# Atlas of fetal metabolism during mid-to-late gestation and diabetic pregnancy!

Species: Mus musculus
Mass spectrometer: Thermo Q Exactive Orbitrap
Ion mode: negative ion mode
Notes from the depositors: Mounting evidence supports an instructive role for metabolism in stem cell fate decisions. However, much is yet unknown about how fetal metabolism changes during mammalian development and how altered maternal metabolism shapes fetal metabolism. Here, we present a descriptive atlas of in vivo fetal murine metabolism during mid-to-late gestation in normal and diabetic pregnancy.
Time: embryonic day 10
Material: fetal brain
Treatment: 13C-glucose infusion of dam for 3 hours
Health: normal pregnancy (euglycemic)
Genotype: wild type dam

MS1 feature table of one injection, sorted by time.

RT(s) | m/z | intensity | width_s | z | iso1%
411 | 290.989 | 1.3e5 | 22 | - | -
411 | 71.012 | 1.3e5 | 68 | - | -
411 | 195.036 | 1.2e5 | 16 | - | -
411 | 189.075 | 9.7e4 | 25 | - | -
411 | 132.866 | 9.6e4 | 50 | - | -
411 | 291.993 | 5.1e4 | 22 | - | -
411 | 179.033 | 3.7e4 | 19 | - | -
414 | 322.093 | 2.9e5 | 22 | - | -
414 | 385.114 | 2.6e5 | 16 | - | -
414 | 270.945 | 1.6e5 | 19 | - | -
414 | 272.943 | 1.5e5 | 16 | - | -
414 | 405.123 | 1.5e5 | 13 | - | -
414 | 377.000 | 1.3e5 | 16 | - | -
414 | 395.010 | 1.3e5 | 12 | - | -
414 | 214.995 | 9.6e4 | 31 | - | -
414 | 431.102 | 7.3e4 | 16 | - | -
414 | 384.117 | 6.9e4 | 16 | - | -
414 | 432.133 | 6.6e4 | 12 | - | -
414 | 281.073 | 6.4e4 | 16 | - | -
414 | 201.069 | 6.3e4 | 16 | - | -
414 | 278.062 | 6.0e4 | 16 | - | -
414 | 186.112 | 5.0e4 | 67 | - | -
414 | 216.992 | 4.4e4 | 22 | - | -
414 | 395.061 | 4.1e4 | 13 | - | -
417 | 195.081 | 2.3e5 | 16 | - | -
417 | 239.076 | 1.8e5 | 28 | - | -
417 | 398.097 | 1.7e5 | 16 | - | -
417 | 194.977 | 1.7e5 | 19 | - | -
417 | 443.119 | 1.6e5 | 16 | - | -
417 | 381.070 | 1.4e5 | 22 | - | -
417 | 376.064 | 9.3e4 | 19 | - | -
417 | 413.132 | 8.4e4 | 13 | - | -
417 | 195.085 | 7.9e4 | 19 | - | -
417 | 297.971 | 7.2e4 | 13 | - | -
417 | 405.086 | 7.0e4 | 16 | - | -
417 | 195.014 | 6.3e4 | 22 | - | -
417 | 413.108 | 5.4e4 | 13 | - | -
417 | 369.083 | 4.8e4 | 13 | - | -
417 | 205.070 | 4.7e4 | 31 | - | -
417 | 245.076 | 3.7e4 | 16 | - | -
420 | 282.050 | 2.2e5 | 16 | - | -
420 | 242.078 | 1.6e5 | 21 | - | -
420 | 521.030 | 1.4e5 | 15 | - | -
420 | 190.030 | 1.2e5 | 22 | - | -
420 | 294.068 | 1.2e5 | 16 | - | -
420 | 341.070 | 8.1e4 | 27 | - | -
420 | 182.896 | 5.4e4 | 57 | - | -
420 | 143.033 | 5.0e4 | 113 | - | -
424 | 134.893 | 2.0e5 | 13 | - | -
424 | 159.064 | 1.2e5 | 31 | - | -
424 | 306.085 | 6.0e4 | 18 | - | -
424 | 217.118 | 4.8e4 | 19 | - | -
424 | 144.109 | 3.8e4 | 13 | - | -
424 | 249.148 | 3.2e4 | 13 | - | -
427 | 999.105 | 1.4e5 | 15 | - | -
427 | 168.041 | 8.1e4 | 24 | - | -
427 | 881.163 | 7.5e4 | 18 | - | -
427 | 334.079 | 6.4e4 | 18 | - | -
427 | 112.959 | 4.2e4 | 34 | - | -
430 | 874.091 | 3.0e5 | 15 | 1 | 27
430 | 335.093 | 3.0e5 | 37 | - | -
430 | 249.033 | 1.6e5 | 12 | - | -
430 | 226.047 | 1.5e5 | 21 | - | -
430 | 756.152 | 1.3e5 | 15 | - | -
430 | 330.075 | 1.3e5 | 46 | - | -
430 | 249.123 | 7.8e4 | 18 | - | -
430 | 248.967 | 6.1e4 | 15 | - | -
430 | 124.999 | 4.7e4 | 21 | - | -
430 | 254.032 | 4.2e4 | 21 | - | -
430 | 193.070 | 3.4e4 | 19 | - | -
430 | 507.146 | 3.2e4 | 15 | - | -
433 | 250.019 | 2.6e5 | 18 | - | -
433 | 631.137 | 2.6e5 | 18 | - | -
433 | 147.066 | 2.5e5 | 9 | - | -
433 | 88.046 | 1.1e5 | 18 | - | -
433 | 231.097 | 1.1e5 | 43 | - | -
433 | 299.100 | 9.2e4 | 21 | - | -
433 | 106.979 | 8.6e4 | 24 | - | -
433 | 128.006 | 6.6e4 | 21 | - | -
433 | 152.994 | 6.2e4 | 15 | - | -
433 | 253.012 | 5.6e4 | 15 | - | -
433 | 361.090 | 5.3e4 | 27 | - | -
433 | 314.017 | 4.8e4 | 33 | - | -
433 | 334.043 | 4.1e4 | 27 | - | -
433 | 91.243 | 4.0e4 | 30 | - | -
435 | 142.997 | 2.7e5 | 24 | - | -
435 | 210.981 | 2.2e5 | 55 | - | -
435 | 755.131 | 2.0e5 | 21 | - | -
435 | 248.976 | 1.7e5 | 18 | - | -
435 | 880.146 | 1.4e5 | 18 | - | -
435 | 167.995 | 1.1e5 | 21 | - | -
435 | 315.049 | 1.1e5 | 21 | - | -
435 | 404.111 | 9.8e4 | 18 | - | -
435 | 125.985 | 9.1e4 | 21 | - | -
435 | 149.985 | 8.5e4 | 21 | - | -
435 | 80.963 | 8.5e4 | 266 | - | -
435 | 632.113 | 8.5e4 | 18 | - | -
435 | 207.988 | 7.4e4 | 24 | - | -
435 | 270.028 | 6.7e4 | 21 | - | -
435 | 93.971 | 6.7e4 | 12 | - | -
435 | 197.974 | 4.9e4 | 27 | - | -
435 | 128.000 | 4.9e4 | 21 | - | -
435 | 302.099 | 4.9e4 | 21 | - | -
435 | 258.061 | 3.8e4 | 15 | - | -
435 | 185.153 | 3.2e4 | 42 | - | -
438 | 174.996 | 2.6e5 | 24 | - | -
438 | 88.030 | 1.7e5 | 15 | - | -
438 | 402.162 | 1.4e5 | 18 | - | -
438 | 380.089 | 1.3e5 | 18 | - | -
438 | 277.057 | 1.1e5 | 18 | - | -
438 | 131.057 | 1.1e5 | 21 | - | -
438 | 334.070 | 9.2e4 | 21 | - | -
438 | 886.199 | 8.2e4 | 18 | - | -
438 | 209.008 | 8.1e4 | 24 | - | -
438 | 299.030 | 7.1e4 | 21 | - | -
438 | 175.059 | 7.0e4 | 30 | - | -
438 | 81.951 | 6.3e4 | 24 | - | -
438 | 341.148 | 5.2e4 | 21 | - | -
438 | 93.016 | 4.2e4 | 673 | - | -
438 | 110.023 | 3.1e4 | 27 | - | -
442 | 255.075 | 2.7e5 | 18 | - | -
442 | 175.047 | 2.4e5 | 12 | - | -
442 | 386.144 | 2.4e5 | 18 | - | -
442 | 175.029 | 2.3e5 | 18 | - | -
442 | 636.172 | 2.2e5 | 21 | - | -
442 | 232.081 | 2.1e5 | 24 | - | -
442 | 145.040 | 1.7e5 | 24 | - | -
442 | 174.961 | 1.7e5 | 24 | - | -
442 | 261.130 | 1.7e5 | 15 | - | -
442 | 358.044 | 1.7e5 | 21 | - | -
442 | 145.078 | 1.6e5 | 12 | - | -
442 | 175.008 | 1.5e5 | 12 | - | -
442 | 88.041 | 1.3e5 | 18 | - | -
442 | 175.054 | 1.2e5 | 15 | - | -
442 | 174.991 | 1.1e5 | 12 | - | -
442 | 123.984 | 1.1e5 | 27 | - | -
442 | 88.029 | 1.1e5 | 24 | - | -
442 | 278.997 | 9.9e4 | 27 | - | -
442 | 761.186 | 9.6e4 | 15 | - | -
442 | 112.986 | 9.6e4 | 27 | - | -
442 | 912.126 | 9.1e4 | 21 | - | -
442 | 88.017 | 8.6e4 | 18 | - | -
442 | 309.108 | 8.1e4 | 21 | - | -
442 | 212.997 | 7.9e4 | 15 | - | -
442 | 145.084 | 7.6e4 | 27 | - | -
442 | 145.036 | 7.1e4 | 18 | - | -
442 | 918.180 | 6.9e4 | 15 | - | -
442 | 88.060 | 6.8e4 | 18 | - | -
442 | 89.036 | 5.9e4 | 21 | - | -
442 | 413.154 | 5.9e4 | 24 | - | -
442 | 236.003 | 5.8e4 | 24 | - | -
442 | 88.028 | 5.6e4 | 18 | - | -
442 | 262.056 | 5.5e4 | 27 | - | -
442 | 329.122 | 5.4e4 | 45 | - | -
442 | 78.957 | 3.8e4 | 24 | - | -
442 | 638.170 | 2.5e4 | 12 | - | -
445 | 123.995 | 2.8e5 | 30 | - | -
445 | 145.054 | 2.6e5 | 12 | - | -
445 | 190.034 | 2.5e5 | 21 | - | -
445 | 793.167 | 2.0e5 | 18 | 1 | 32
445 | 254.014 | 1.6e5 | 27 | - | -
445 | 202.071 | 1.5e5 | 21 | - | -
445 | 145.105 | 1.4e5 | 18 | - | -
445 | 292.057 | 1.3e5 | 24 | - | -
445 | 383.045 | 1.3e5 | 33 | - | -
445 | 276.130 | 1.2e5 | 15 | - | -
445 | 189.002 | 1.2e5 | 21 | - | -
445 | 349.040 | 1.1e5 | 24 | - | -
445 | 191.054 | 1.1e5 | 30 | - | -
445 | 253.001 | 8.4e4 | 24 | - | -
445 | 130.077 | 8.4e4 | 21 | - | -
445 | 196.060 | 7.6e4 | 21 | - | -
445 | 351.071 | 6.7e4 | 15 | - | -
445 | 256.059 | 5.0e4 | 15 | - | -
445 | 321.044 | 3.9e4 | 18 | - | -
445 | 195.121 | 3.6e4 | 27 | - | -
445 | 185.055 | 3.4e4 | 88 | - | -
448 | 337.087 | 2.6e5 | 18 | - | -
448 | 174.999 | 2.4e5 | 21 | - | -
448 | 146.057 | 2.4e5 | 24 | 1 | 16
448 | 319.076 | 2.1e5 | 18 | - | -
448 | 124.017 | 1.7e5 | 33 | - | -
448 | 121.039 | 1.6e5 | 30 | - | -
448 | 808.167 | 1.6e5 | 15 | 1 | 36
448 | 73.568 | 1.5e5 | 24 | - | -
448 | 667.115 | 1.4e5 | 21 | - | -
448 | 349.064 | 1.3e5 | 21 | 1 | 37
448 | 125.034 | 1.1e5 | 24 | - | -
448 | 152.042 | 1.1e5 | 21 | - | -
448 | 365.034 | 1.0e5 | 24 | - | -
448 | 378.070 | 1.0e5 | 24 | - | -
448 | 110.007 | 9.5e4 | 21 | - | -
448 | 241.010 | 8.8e4 | 21 | - | -
448 | 173.044 | 8.6e4 | 42 | - | -
448 | 175.087 | 8.1e4 | 21 | - | -
448 | 195.081 | 7.5e4 | 30 | - | -
448 | 253.055 | 7.1e4 | 21 | - | -
448 | 278.032 | 7.0e4 | 18 | - | -
448 | 109.039 | 6.6e4 | 18 | - | -
448 | 282.027 | 6.3e4 | 42 | - | -
